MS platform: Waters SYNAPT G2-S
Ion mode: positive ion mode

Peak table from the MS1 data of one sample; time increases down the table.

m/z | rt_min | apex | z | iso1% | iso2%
577.245 | 11.26 | 4.2e2 | - | - | -
488.871 | 11.26 | 3.8e2 | - | - | -
445.166 | 11.26 | 3.7e2 | - | - | -
354.894 | 11.26 | 3.3e2 | - | - | -
473.342 | 11.26 | 2.9e2 | - | - | -
422.880 | 11.26 | 2.8e2 | - | - | -
270.978 | 11.34 | 5.8e2 | - | - | -
733.536 | 11.34 | 4.2e2 | - | - | -
682.797 | 11.34 | 4.1e2 | - | - | -
396.873 | 11.34 | 4.0e2 | - | - | -
692.835 | 11.34 | 3.5e2 | - | - | -
114.893 | 11.34 | 3.3e2 | - | - | -
139.915 | 11.34 | 3.3e2 | - | - | -
138.055 | 11.34 | 2.8e2 | - | - | -
261.146 | 11.34 | 2.7e2 | - | - | -
844.699 | 11.34 | 2.6e2 | - | - | -
611.923 | 11.40 | 1.4e3 | - | - | -
691.507 | 11.40 | 7.6e2 | - | - | -
787.584 | 11.40 | 7.0e2 | - | - | -
175.132 | 11.40 | 6.9e2 | - | - | -
786.822 | 11.40 | 6.6e2 | - | - | -
398.243 | 11.40 | 4.6e2 | - | - | -
134.097 | 11.40 | 3.7e2 | - | - | -
705.512 | 11.40 | 3.6e2 | - | - | -
195.123 | 11.40 | 3.3e2 | - | - | -
817.651 | 11.40 | 3.2e2 | - | - | -
665.298 | 11.40 | 3.1e2 | - | - | -
462.860 | 11.46 | 1.2e3 | - | - | -
179.064 | 11.46 | 1.2e3 | - | - | -
611.419 | 11.46 | 9.7e2 | - | - | -
734.809 | 11.46 | 9.0e2 | - | - | -
152.119 | 11.46 | 7.2e2 | - | - | -
285.204 | 11.46 | 6.8e2 | - | - | -
845.698 | 11.46 | 6.6e2 | - | - | -
350.256 | 11.46 | 4.7e2 | - | - | -
838.837 | 11.46 | 4.1e2 | - | - | -
455.311 | 11.46 | 4.0e2 | - | - | -
781.152 | 11.46 | 3.8e2 | - | - | -
509.323 | 11.54 | 1.8e3 | - | - | -
301.162 | 11.54 | 1.1e3 | - | - | -
367.151 | 11.54 | 8.6e2 | - | - | -
471.287 | 11.54 | 6.9e2 | - | - | -
383.126 | 11.54 | 6.4e2 | - | - | -
787.571 | 11.54 | 5.1e2 | - | - | -
262.112 | 11.54 | 4.3e2 | - | - | -
489.194 | 11.54 | 4.0e2 | - | - | -
149.115 | 11.54 | 3.9e2 | - | - | -
155.155 | 11.54 | 3.8e2 | - | - | -
166.135 | 11.54 | 3.1e2 | - | - | -
537.352 | 11.54 | 2.7e2 | - | - | -
788.587 | 11.59 | 4.8e2 | - | - | -
191.130 | 11.59 | 4.3e2 | - | - | -
174.102 | 11.59 | 3.3e2 | - | - | -
168.114 | 11.59 | 3.3e2 | - | - | -
273.132 | 11.59 | 3.1e2 | - | - | -
114.092 | 11.59 | 2.7e2 | - | - | -
299.148 | 11.59 | 2.4e2 | - | - | -
677.437 | 11.67 | 1.7e3 | - | - | -
185.115 | 11.67 | 8.5e2 | - | - | -
638.467 | 11.67 | 8.1e2 | - | - | -
166.109 | 11.67 | 4.3e2 | - | - | -
203.130 | 11.67 | 3.9e2 | - | - | -
279.193 | 11.67 | 3.9e2 | - | - | -
465.173 | 11.67 | 3.8e2 | - | - | -
401.141 | 11.67 | 3.7e2 | - | - | -
818.669 | 11.67 | 2.5e2 | - | - | -
836.747 | 11.67 | 2.1e2 | - | - | -
640.442 | 11.73 | 1.3e3 | - | - | -
614.811 | 11.73 | 4.3e2 | - | - | -
175.135 | 11.73 | 3.7e2 | - | - | -
327.251 | 11.73 | 3.5e2 | - | - | -
318.124 | 11.73 | 3.4e2 | - | - | -
299.182 | 11.73 | 3.1e2 | - | - | -
313.214 | 11.73 | 2.7e2 | - | - | -
201.074 | 11.81 | 1.2e3 | - | - | -
261.131 | 11.81 | 1.2e3 | - | - | -
111.092 | 11.81 | 9.5e2 | - | - | -
138.092 | 11.81 | 5.4e2 | - | - | -
177.114 | 11.81 | 5.3e2 | - | - | -
133.077 | 11.81 | 3.8e2 | - | - | -
663.462 | 11.81 | 3.7e2 | - | - | -
256.263 | 11.81 | 3.5e2 | - | - | -
178.097 | 11.81 | 3.1e2 | - | - | -
249.183 | 11.81 | 2.9e2 | - | - | -
166.085 | 11.81 | 2.3e2 | - | - | -
271.151 | 11.87 | 1.2e3 | - | - | -
259.116 | 11.87 | 5.4e2 | - | - | -
815.704 | 11.87 | 4.9e2 | - | - | -
441.108 | 11.87 | 4.9e2 | - | - | -
190.134 | 11.87 | 3.9e2 | - | - | -
789.631 | 11.87 | 3.7e2 | - | - | -
399.250 | 11.87 | 3.6e2 | - | - | -
289.068 | 11.87 | 3.5e2 | - | - | -
832.687 | 11.87 | 3.4e2 | - | - | -
317.139 | 11.87 | 3.4e2 | - | - | -
377.177 | 11.87 | 3.2e2 | - | - | -
686.201 | 11.87 | 2.4e2 | - | - | -
357.147 | 11.93 | 1.9e3 | 1 | 15 | -
213.146 | 11.93 | 1.2e3 | - | - | -
485.299 | 11.93 | 7.8e2 | - | - | -
130.066 | 11.93 | 6.0e2 | - | - | -
425.134 | 11.93 | 5.3e2 | - | - | -
241.177 | 11.93 | 5.2e2 | - | - | -
139.124 | 11.93 | 4.9e2 | - | - | -
333.335 | 11.93 | 4.3e2 | - | - | -
389.097 | 11.93 | 3.1e2 | - | - | -
829.723 | 11.93 | 2.8e2 | - | - | -
204.124 | 11.93 | 2.7e2 | - | - | -
241.105 | 11.93 | 2.4e2 | - | - | -
279.093 | 12.01 | 1.8e3 | - | - | -
373.121 | 12.01 | 1.1e3 | - | - | -
187.095 | 12.01 | 8.3e2 | - | - | -
135.003 | 12.01 | 7.7e2 | - | - | -
259.153 | 12.01 | 5.0e2 | - | - | -
251.126 | 12.01 | 4.3e2 | - | - | -
190.098 | 12.01 | 4.2e2 | - | - | -
232.170 | 12.01 | 3.9e2 | - | - | -
740.755 | 12.01 | 3.4e2 | - | - | -
161.108 | 12.01 | 3.3e2 | - | - | -
375.214 | 12.06 | 1.6e3 | - | - | -
469.329 | 12.06 | 8.7e2 | - | - | -
136.113 | 12.06 | 8.6e2 | - | - | -
485.305 | 12.06 | 7.1e2 | - | - | -
666.984 | 12.06 | 6.9e2 | - | - | -
139.099 | 12.06 | 6.4e2 | - | - | -
333.151 | 12.06 | 6.4e2 | - | - | -
180.113 | 12.06 | 5.2e2 | - | - | -
189.052 | 12.06 | 4.3e2 | - | - | -
227.125 | 12.06 | 4.2e2 | - | - | -
259.093 | 12.06 | 3.9e2 | - | - | -
194.130 | 12.06 | 3.7e2 | - | - | -
747.556 | 12.06 | 3.5e2 | - | - | -
192.137 | 12.06 | 3.4e2 | - | - | -
556.858 | 12.06 | 3.2e2 | - | - | -
264.844 | 12.06 | 3.1e2 | - | - | -
192.113 | 12.06 | 2.6e2 | - | - | -
207.125 | 12.06 | 2.5e2 | - | - | -
174.128 | 12.14 | 1.3e3 | - | - | -
669.463 | 12.14 | 9.4e2 | 2 | 96 | -
150.128 | 12.14 | 5.8e2 | - | - | -
371.126 | 12.14 | 5.0e2 | - | - | -
286.952 | 12.14 | 4.6e2 | - | - | -
165.140 | 12.14 | 4.1e2 | - | - | -
677.446 | 12.14 | 3.8e2 | - | - | -
284.331 | 12.14 | 3.6e2 | - | - | -
249.048 | 12.14 | 3.4e2 | - | - | -
152.082 | 12.14 | 3.0e2 | - | - | -
214.253 | 12.14 | 2.2e2 | - | - | -
138.103 | 12.20 | 1.1e3 | - | - | -
109.077 | 12.20 | 7.7e2 | - | - | -
355.152 | 12.20 | 7.0e2 | - | - | -
283.224 | 12.20 | 4.8e2 | - | - | -
691.507 | 12.20 | 4.1e2 | - | - | -
546.824 | 12.20 | 3.5e2 | - | - | -
834.745 | 12.20 | 2.6e2 | - | - | -
193.132 | 12.28 | 5.6e2 | - | - | -
291.156 | 12.28 | 4.2e2 | - | - | -
337.234 | 12.28 | 4.0e2 | - | - | -
445.168 | 12.28 | 3.7e2 | - | - | -
286.310 | 12.28 | 3.6e2 | - | - | -
454.829 | 12.28 | 2.9e2 | - | - | -
640.585 | 12.28 | 2.3e2 | - | - | -
171.150 | 12.34 | 2.1e3 | - | - | -
258.279 | 12.34 | 7.8e2 | - | - | -
382.316 | 12.34 | 7.6e2 | - | - | -
176.119 | 12.34 | 6.0e2 | - | - | -
274.170 | 12.34 | 5.7e2 | - | - | -
336.128 | 12.34 | 3.4e2 | - | - | -
437.205 | 12.34 | 3.3e2 | - | - | -
658.789 | 12.34 | 2.8e2 | - | - | -
261.147 | 12.34 | 2.6e2 | - | - | -
624.841 | 12.34 | 2.2e2 | - | - | -
708.806 | 12.40 | 5.3e2 | - | - | -
229.105 | 12.40 | 4.9e2 | - | - | -
289.159 | 12.40 | 4.8e2 | - | - | -
220.113 | 12.40 | 4.3e2 | - | - | -
719.525 | 12.40 | 4.0e2 | - | - | -
163.123 | 12.40 | 3.6e2 | - | - | -
849.620 | 12.40 | 2.4e2 | - | - | -
162.103 | 12.47 | 9.6e2 | - | - | -
244.924 | 12.47 | 5.0e2 | - | - | -
402.360 | 12.47 | 4.3e2 | - | - | -
370.869 | 12.47 | 3.9e2 | - | - | -
846.704 | 12.47 | 3.8e2 | - | - | -
168.114 | 12.47 | 3.6e2 | - | - | -
299.183 | 12.47 | 3.1e2 | - | - | -
338.341 | 12.47 | 2.7e2 | - | - | -
353.077 | 12.47 | 2.3e2 | - | - | -
206.191 | 12.47 | 2.2e2 | - | - | -
354.285 | 12.53 | 1.1e3 | - | - | -
377.120 | 12.53 | 6.6e2 | - | - | -
250.868 | 12.53 | 5.8e2 | - | - | -
373.218 | 12.53 | 4.8e2 | - | - | -
199.095 | 12.53 | 4.5e2 | - | - | -
289.069 | 12.53 | 4.3e2 | - | - | -
231.252 | 12.53 | 2.9e2 | - | - | -
289.125 | 12.61 | 6.4e2 | - | - | -
201.111 | 12.61 | 6.2e2 | - | - | -
350.257 | 12.61 | 6.1e2 | - | - | -
359.202 | 12.61 | 5.8e2 | - | - | -
